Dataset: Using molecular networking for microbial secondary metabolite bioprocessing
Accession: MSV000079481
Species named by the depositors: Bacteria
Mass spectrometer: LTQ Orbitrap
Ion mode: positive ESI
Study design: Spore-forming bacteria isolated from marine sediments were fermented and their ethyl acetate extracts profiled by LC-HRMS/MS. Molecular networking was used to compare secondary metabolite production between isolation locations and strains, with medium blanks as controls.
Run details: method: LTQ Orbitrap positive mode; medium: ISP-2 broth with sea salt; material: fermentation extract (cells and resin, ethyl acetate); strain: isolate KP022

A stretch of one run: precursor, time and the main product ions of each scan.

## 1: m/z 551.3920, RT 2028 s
m/z: 273.8175 327.1407 328.1440 439.2655 440.2688
relative abundance: 142 230 43 1000 215

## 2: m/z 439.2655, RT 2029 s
m/z: 215.0158 273.8175 327.1404 328.1438
relative abundance: 184 224 1000 102

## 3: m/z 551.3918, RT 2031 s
m/z: 273.8174 327.1403 439.2654 440.2688
relative abundance: 182 241 1000 223

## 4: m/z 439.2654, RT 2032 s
m/z: 215.0158 273.8173 327.1404 328.1435
relative abundance: 208 221 1000 139

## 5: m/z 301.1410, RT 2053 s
m/z: 81.9470 112.1214 114.1161 155.1681 171.0054 174.2187 177.1638 189.0160 227.9995 237.8802 240.8199 252.2579 264.1040 265.8293 273.8183 284.0782
relative abundance: 43 47 41 44 224 41 57 1000 49 48 41 45 65 50 501 68

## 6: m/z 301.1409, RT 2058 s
m/z: 171.0054 189.0160 252.2662 273.8185 284.0795
relative abundance: 240 1000 55 365 53

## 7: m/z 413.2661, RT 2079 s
m/z: 135.8414 144.0323 171.9732 252.2760 264.1032 273.8174 284.0775 301.1400 302.1429 320.3304 332.3028
relative abundance: 52 49 54 70 76 566 91 1000 119 59 50

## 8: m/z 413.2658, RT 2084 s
m/z: 101.8517 102.1075 147.9185 166.1867 182.8353 183.2209 185.1333 189.0144 244.0181 261.8122 265.9794 271.7181 272.3032 272.3345 272.8640 272.8853 273.0512 273.1178 273.8176 274.1108 274.2038 301.1399 302.1434 334.9472 349.4115
relative abundance: 65 80 68 64 55 58 56 86 64 54 77 84 62 88 57 58 100 91 173 94 80 1000 213 66 65

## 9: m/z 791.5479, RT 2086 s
m/z: 213.2292 246.8908 252.2574 264.1055 266.0104 266.0416 266.1331 273.8174 284.0775 299.3596 322.0721 422.4170 448.4580 458.3521 461.5062 463.2537 466.6934 473.4472 507.2758 508.2778 537.4296 547.7131 580.3638 616.9668 626.7126 645.7706 651.6692 651.8098 681.2993 690.8692 703.4988 715.0941 731.3047 745.5450 788.6901 791.5451
relative abundance: 45 50 60 61 56 49 46 444 78 45 44 50 84 46 43 88 45 46 1000 160 45 51 54 44 45 108 55 76 48 47 69 50 43 48 69 324

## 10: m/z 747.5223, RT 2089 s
m/z: 200.2009 213.1302 223.1960 234.8524 245.2631 252.2570 264.1028 265.9431 273.8174 284.0780 328.1456 374.9329 376.1981 392.8288 402.4071 443.3150 448.4566 450.7016 463.2497 464.2524 547.7188 645.7755 651.8192 659.4666 669.2744 699.2197 747.5201
relative abundance: 50 47 52 43 50 76 87 89 549 87 48 50 49 61 53 58 94 68 1000 238 64 147 72 60 55 52 260

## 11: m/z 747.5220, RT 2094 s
m/z: 249.1603 252.2529 260.0475 265.8606 273.8176 284.0775 419.2237 425.9799 448.4501 463.2501 464.2523 480.7451 535.6848 536.5355 547.7370 567.7472 645.7709 651.8414 659.4694 747.5204
relative abundance: 43 43 42 51 444 85 54 44 111 1000 168 41 41 47 61 48 56 60 92 208

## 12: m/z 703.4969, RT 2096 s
m/z: 252.2688 265.9602 266.0837 271.8066 272.1337 272.2214 272.7076 272.7660 272.8496 272.9080 272.9466 273.0500 273.8175 284.0770 284.8577 357.9946 373.1502 375.1961 402.4072 418.3409 419.2238 420.2286 448.4657 453.1991 506.9278 615.4387 645.7886 651.8408 703.4933
relative abundance: 53 43 47 55 74 51 60 50 43 44 68 97 123 82 41 51 55 83 51 47 1000 172 68 51 42 80 89 65 147

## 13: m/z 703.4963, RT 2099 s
m/z: 252.2649 264.1040 273.8173 284.0766 335.1612 375.1973 419.2238 420.2270 448.4708 615.4379 645.7995 703.4927
relative abundance: 47 43 346 71 43 74 1000 85 66 60 94 222

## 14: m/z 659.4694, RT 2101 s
m/z: 200.9339 252.2635 264.1035 273.2863 273.8174 279.6979 281.1235 284.0775 300.7442 301.7944 302.2817 315.7343 331.1717 375.1976 376.2006 439.2995 448.4707 521.6760 547.7249 571.4105 589.1010 604.1572 645.7985 651.8348 659.4688
relative abundance: 42 49 89 44 457 45 47 71 40 41 41 41 53 1000 151 45 65 44 53 73 46 42 81 68 61

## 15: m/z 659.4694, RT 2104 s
m/z: 214.0180 252.2731 257.9123 272.3071 272.7076 272.7260 272.8835 273.0516 273.8186 284.0767 331.1740 375.1976 376.2006 448.4632 507.2100 569.6031 571.4165 582.8191 645.7825 651.8506 659.4698
relative abundance: 41 46 42 42 53 61 54 84 101 86 52 1000 157 78 40 41 51 55 59 65 78

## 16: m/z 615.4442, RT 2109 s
m/z: 177.1077 223.1937 252.2560 263.2228 271.8130 272.7404 272.8433 272.8786 272.8994 272.9994 273.0527 273.2824 273.8175 274.1671 284.0774 286.8200 321.3401 331.1715 332.1748 346.8588 360.2961 373.1739 448.4553 547.7343 563.1990 579.4528
relative abundance: 50 51 59 48 71 61 70 69 73 67 165 58 146 71 105 54 60 1000 103 49 58 55 119 61 53 61

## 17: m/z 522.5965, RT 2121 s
m/z: 270.3146 271.3183 273.8172 274.1872 278.6934 284.0775 298.3458 299.3494 321.2986 365.2647 377.2643 448.4726 463.3016 505.4091
relative abundance: 804 133 360 40 40 56 1000 245 40 44 65 67 152 164

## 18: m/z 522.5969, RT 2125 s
m/z: 252.2542 264.1044 270.3146 271.3181 273.8175 284.0765 296.3307 298.3457 299.3489 448.4521 463.3013 485.5316 505.4080 519.8608
relative abundance: 64 60 741 138 365 73 41 1000 166 91 141 43 130 44

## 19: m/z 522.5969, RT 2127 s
m/z: 217.7820 252.2551 264.1029 270.3147 271.3174 273.8173 274.1809 284.0768 298.3458 299.3494 302.2148 332.0881 334.9294 339.2229 378.9456 431.2543 448.4493 463.3008 467.4948 473.2441 476.7884 491.0359 505.4072
relative abundance: 47 82 71 869 106 466 42 122 1000 166 48 42 59 53 44 46 100 197 43 42 45 47 71

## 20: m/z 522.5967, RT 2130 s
m/z: 190.1217 205.8586 251.1825 252.2594 256.3207 259.1066 265.9324 270.3145 271.3181 273.8176 284.0771 298.3457 299.3496 299.8555 341.9756 343.7990 372.1728 376.1376 377.2633 418.4191 448.4624 463.3016 466.6905 480.0973 482.0827 493.8147
relative abundance: 52 54 55 76 45 46 68 782 89 546 105 1000 102 53 48 54 50 50 79 53 114 210 66 56 63 45

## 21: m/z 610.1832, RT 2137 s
m/z: 252.2528 268.9776 273.8175 284.0773 285.0086 299.0615 355.0685 356.0691 448.4514 577.1200
relative abundance: 56 55 308 52 64 76 1000 213 72 46

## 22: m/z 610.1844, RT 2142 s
m/z: 252.2570 268.9772 272.8812 272.9250 273.0507 273.0910 273.1624 273.8174 278.2008 284.0765 285.0103 299.0620 355.0688 356.0692 384.6573 448.4654
relative abundance: 45 51 57 41 77 47 56 89 41 47 62 58 1000 175 46 50

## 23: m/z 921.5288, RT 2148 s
m/z: 240.0454 252.2616 264.1031 273.8173 284.0768 448.4662 625.2183 626.2231 643.2294 644.2327 645.7906 903.5132
relative abundance: 41 52 41 355 74 73 377 58 1000 170 69 254

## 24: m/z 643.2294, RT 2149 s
m/z: 252.2615 263.7758 264.1036 264.9603 273.8173 289.0378 373.7979 429.8766 448.4644 489.0921 547.3647 553.4843 555.1824 565.1991 591.8188 592.7961 625.2193 626.2241
relative abundance: 78 52 89 63 544 68 58 51 101 52 46 47 59 66 46 65 1000 208

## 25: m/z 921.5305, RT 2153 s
m/z: 252.2691 272.3032 272.7017 272.7758 273.0064 273.0504 273.8173 284.0777 625.2190 626.2235 643.2298 644.2337 645.8057 651.8331 715.5311 903.5167
relative abundance: 51 40 67 57 42 61 75 59 460 53 1000 246 87 42 43 213

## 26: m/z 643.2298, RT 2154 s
m/z: 201.1984 236.8484 251.1967 252.2670 256.2815 265.2382 270.8292 272.2446 272.2723 272.7761 273.0382 273.0517 273.8176 284.0777 297.7008 339.3451 351.3381 397.7698 409.2108 418.4004 448.4763 491.1153 547.7158 554.7913 625.2191 626.2225
relative abundance: 51 42 56 64 47 49 55 62 53 78 82 65 133 98 58 49 51 46 47 71 126 47 58 50 1000 265

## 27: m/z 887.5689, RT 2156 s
m/z: 273.8172 645.3425 646.3463
relative abundance: 145 1000 240

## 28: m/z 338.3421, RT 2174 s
m/z: 226.2169 254.2468 273.8172 282.2782 284.0778 303.3037 304.3071 321.3141 322.3177
relative abundance: 49 50 172 43 40 677 68 1000 102

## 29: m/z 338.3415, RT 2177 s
m/z: 212.2005 226.2156 240.2315 254.2469 268.2627 273.8173 303.3036 304.3074 321.3141 322.3176
relative abundance: 48 46 40 50 54 126 642 45 1000 76

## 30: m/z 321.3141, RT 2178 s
m/z: 81.0603 132.8927 133.0027 151.8420 154.1720 191.2145 203.2378 205.0089 225.8556 228.9015 231.8503 244.8450 262.7431 264.1033 266.0195 273.8175 284.0772 290.7603 303.3034 304.3069
relative abundance: 45 41 40 41 46 42 41 41 44 40 52 43 40 58 57 461 89 41 1000 44
